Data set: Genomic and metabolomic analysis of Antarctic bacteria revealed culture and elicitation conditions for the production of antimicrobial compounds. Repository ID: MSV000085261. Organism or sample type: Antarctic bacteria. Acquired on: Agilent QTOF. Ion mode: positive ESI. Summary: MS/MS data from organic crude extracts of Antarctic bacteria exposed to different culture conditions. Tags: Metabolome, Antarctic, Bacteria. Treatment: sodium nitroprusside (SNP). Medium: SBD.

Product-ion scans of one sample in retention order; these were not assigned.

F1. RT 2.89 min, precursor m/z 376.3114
196.993   100;
332.276   48;
330.270   27

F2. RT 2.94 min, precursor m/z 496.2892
496.295   100;
481.265   2

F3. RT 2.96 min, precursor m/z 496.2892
327.804   100

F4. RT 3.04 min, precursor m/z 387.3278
387.332   100;
387.665   10;
387.204   10;
386.135   3

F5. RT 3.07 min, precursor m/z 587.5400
587.549   100;
587.861   1

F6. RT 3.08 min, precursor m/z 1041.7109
706.892   100;
108.011   65;
996.517   57

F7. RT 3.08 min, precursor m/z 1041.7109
1041.720   100;
1022.019   78;
905.928   29;
613.555   24;
388.285   24;
787.857   21;
214.106   20;
874.488   18;
382.277   18;
831.415   17

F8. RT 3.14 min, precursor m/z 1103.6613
1103.673   100;
889.600   4;
1060.573   3;
73.065   2;
1096.616   1;
1083.842   1

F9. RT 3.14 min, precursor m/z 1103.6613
1103.673   100;
961.198   7;
887.600   4;
1073.950   4;
971.820   4;
923.623   3;
1099.999   3;
173.115   3;
1099.220   2;
443.331   2

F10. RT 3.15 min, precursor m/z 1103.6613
1103.669   100;
59.048   28;
833.452   14;
337.229   11;
609.401   11;
584.337   10;
425.300   10;
87.047   9;
469.490   9;
229.146   9

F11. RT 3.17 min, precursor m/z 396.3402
396.346   100;
130.087   48;
70.063   30;
337.319   11;
380.299   4;
364.321   2;
365.313   2;
394.065   2

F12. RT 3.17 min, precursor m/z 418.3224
418.324   100;
85.098   27;
71.086   20;
149.022   17;
275.159   16;
291.247   13;
403.382   10;
168.034   10;
404.374   9;
167.038   8

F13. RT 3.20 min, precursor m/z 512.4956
512.502   100;
256.262   6;
283.263   3;
110.100   1;
88.079   1;
284.262   1;
376.258   1;
274.276   1;
257.161   1;
510.103   1

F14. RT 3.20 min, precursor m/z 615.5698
86.097   100;
385.299   50

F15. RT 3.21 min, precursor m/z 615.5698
615.578   100;
136.036   3;
408.296   2;
355.273   2;
165.072   2;
149.132   2;
116.084   2;
54.010   2;
581.532   1;
262.171   1

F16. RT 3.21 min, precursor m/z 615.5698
615.579   100;
85.099   4;
87.046   4;
73.062   3;
334.229   3;
265.153   3;
557.486   2;
73.031   2;
559.302   2;
547.361   2

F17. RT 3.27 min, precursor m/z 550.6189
534.482   100;
334.202   62;
198.130   61;
384.228   60;
478.989   52;
382.284   41;
532.401   39;
547.409   30;
548.752   29;
55.054   24

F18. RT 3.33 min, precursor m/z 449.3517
449.358   100;
284.285   9;
157.128   7;
147.117   6;
182.126   6;
73.064   5;
390.369   4;
195.109   4;
137.137   4;
392.384   4

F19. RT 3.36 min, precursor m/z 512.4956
256.262   100;
283.259   98;
135.113   13;
228.226   13;
230.248   13;
313.172   10;
338.349   10

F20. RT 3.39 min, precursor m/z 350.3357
350.340   100;
84.079   30;
101.055   10;
85.103   8;
112.059   8;
166.118   4;
294.276   2

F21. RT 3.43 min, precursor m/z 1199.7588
1199.768   100;
1193.212   1

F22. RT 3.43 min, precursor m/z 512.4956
256.260   100;
283.267   52;
55.052   20;
57.069   13;
228.242   12;
209.874   10;
182.049   7;
509.617   6

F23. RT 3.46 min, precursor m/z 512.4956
512.502   100;
256.263   18;
283.263   13;
257.264   6;
258.277   5;
55.052   5;
57.069   3;
284.263   3;
230.244   2;
354.337   2

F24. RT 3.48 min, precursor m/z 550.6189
550.626   100;
313.178   64;
495.271   4;
72.079   4;
279.226   4;
298.339   4;
286.306   4;
504.299   4;
263.195   3;
314.192   3

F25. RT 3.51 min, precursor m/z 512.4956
512.502   100;
283.261   26;
256.263   21;
284.267   7;
228.234   7;
257.261   5;
221.121   4;
311.295   4;
99.115   4;
274.267   3

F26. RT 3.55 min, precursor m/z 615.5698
85.072   100;
113.093   68;
331.185   59;
103.085   48;
203.139   38;
613.349   30;
481.922   30;
372.965   22;
571.146   18

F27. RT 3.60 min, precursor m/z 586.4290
418.249   100;
474.309   90;
475.316   33;
362.182   31;
421.259   27;
419.253   27;
363.182   26;
226.095   24;
536.486   21;
135.117   17

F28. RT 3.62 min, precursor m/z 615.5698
615.578   100;
310.274   3;
331.191   2;
599.533   1;
416.497   1;
576.796   1;
613.887   1;
365.259   1;
612.004   1;
206.069   1

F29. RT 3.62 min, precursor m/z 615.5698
615.577   100;
309.288   4;
281.243   3;
295.256   3;
376.258   3;
87.040   2;
579.425   2;
333.962   2;
393.234   2;
336.316   2

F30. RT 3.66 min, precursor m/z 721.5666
721.575   100;
397.275   8;
87.042   2;
565.344   1;
705.478   1;
342.215   1;
471.928   1;
248.142   1;
581.231   1;
717.123   1

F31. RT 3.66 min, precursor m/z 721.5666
397.274   100;
398.278   30;
59.061   18;
399.266   11;
121.001   11;
175.131   10;
347.297   7;
628.748   7;
677.429   6;
682.666   6

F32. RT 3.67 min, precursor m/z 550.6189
550.627   100;
534.511   2;
547.968   1;
97.104   1;
327.199   1;
476.401   1;
282.283   1

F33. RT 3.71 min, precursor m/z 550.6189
550.627   100;
179.182   2;
245.839   1;
268.230   1;
298.337   1;
383.136   1;
296.292   1;
495.254   1;
532.545   1;
247.952   1

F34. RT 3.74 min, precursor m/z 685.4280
685.438   100;
685.547   3

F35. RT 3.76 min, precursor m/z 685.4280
685.438   100

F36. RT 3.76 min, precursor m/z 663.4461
495.267   100;
439.202   49;
496.269   33;
57.069   21;
440.207   14;
551.329   13;
383.140   10;
497.271   7;
327.077   6;
552.337   5

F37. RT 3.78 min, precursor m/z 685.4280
685.437   100

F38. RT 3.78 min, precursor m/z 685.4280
685.438   100;
685.790   1

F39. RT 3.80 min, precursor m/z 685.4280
685.439   100

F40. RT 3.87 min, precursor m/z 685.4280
685.436   100;
684.846   1;
684.303   1;
685.760   1

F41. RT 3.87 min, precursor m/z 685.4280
685.436   100;
426.319   1

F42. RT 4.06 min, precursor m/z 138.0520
138.056   100;
81.938   67;
96.078   16;
72.938   9;
96.923   3;
94.063   3;
81.055   3;
57.936   3;
71.061   3;
135.867   3

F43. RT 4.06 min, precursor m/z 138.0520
81.937   100;
138.056   93;
94.067   75;
92.049   55;
55.934   38;
57.935   19;
96.078   17;
65.037   13;
72.938   12;
78.037   12

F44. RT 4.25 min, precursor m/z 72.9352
56.939   100
